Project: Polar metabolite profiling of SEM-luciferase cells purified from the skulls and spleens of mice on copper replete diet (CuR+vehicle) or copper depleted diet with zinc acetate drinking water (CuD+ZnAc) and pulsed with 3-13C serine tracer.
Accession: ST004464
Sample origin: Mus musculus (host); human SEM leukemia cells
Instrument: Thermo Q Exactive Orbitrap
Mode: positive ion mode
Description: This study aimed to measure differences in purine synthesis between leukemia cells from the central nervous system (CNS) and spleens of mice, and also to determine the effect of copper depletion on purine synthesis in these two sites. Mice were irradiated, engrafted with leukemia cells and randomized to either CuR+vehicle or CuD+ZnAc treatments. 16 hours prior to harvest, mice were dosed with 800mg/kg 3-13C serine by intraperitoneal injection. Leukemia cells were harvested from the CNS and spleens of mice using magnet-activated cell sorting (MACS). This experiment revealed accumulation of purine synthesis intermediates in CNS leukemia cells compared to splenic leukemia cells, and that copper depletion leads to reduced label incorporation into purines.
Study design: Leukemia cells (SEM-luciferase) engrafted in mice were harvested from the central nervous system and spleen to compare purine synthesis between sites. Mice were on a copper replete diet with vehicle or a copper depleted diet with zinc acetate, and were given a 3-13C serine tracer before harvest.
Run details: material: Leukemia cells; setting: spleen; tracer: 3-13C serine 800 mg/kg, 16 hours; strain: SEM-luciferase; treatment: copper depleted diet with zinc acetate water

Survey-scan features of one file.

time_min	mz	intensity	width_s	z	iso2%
8.37	179.043	2.4e5	25	-	-
8.37	350.004	2.3e5	15	-	-
8.37	200.024	2.2e5	28	-	-
8.37	313.000	2.2e5	21	-	-
8.37	395.006	1.8e5	20	-	-
8.37	559.038	1.5e5	13	-	-
8.37	296.961	1.4e5	14	-	-
8.37	304.054	1.3e5	21	-	-
8.37	127.038	1.0e5	14	-	-
8.39	178.122	2.3e5	13	-	-
8.39	742.060	1.9e5	25	-	-
8.39	593.007	1.4e5	15	-	-
8.39	553.965	1.3e5	13	-	-
8.39	566.027	1.2e5	22	-	-
8.39	118.065	1.2e5	10	-	-
8.39	144.157	1.1e5	8	-	-
8.39	116.143	1.1e5	9	-	-
8.42	477.056	1.5e5	15	-	-
8.42	435.997	1.3e5	15	-	-
8.42	514.088	8.2e4	10	-	-
8.44	743.056	5.0e5	16	1	-
8.44	205.080	2.0e5	13	-	-
8.44	157.133	1.2e5	12	-	-
8.44	180.101	1.2e5	12	-	-
8.44	190.070	1.1e5	8	-	-
8.46	263.079	3.0e5	14	-	-
8.46	186.075	1.1e5	8	-	-
8.48	345.026	4.1e5	13	-	-
8.48	377.009	4.0e5	36	-	-
8.48	508.040	2.8e5	26	-	-
8.48	444.109	2.4e5	16	-	-
8.48	87.055	2.3e5	9	-	-
8.48	459.994	1.5e5	14	-	-
8.48	240.043	1.4e5	24	-	-
8.48	271.036	1.3e5	36	-	-
8.48	168.011	1.3e5	22	-	-
8.48	227.052	1.2e5	15	-	-
8.48	368.297	1.0e5	7	-	-
8.48	650.434	9.9e4	6	-	-
8.48	451.080	8.8e4	8	-	-
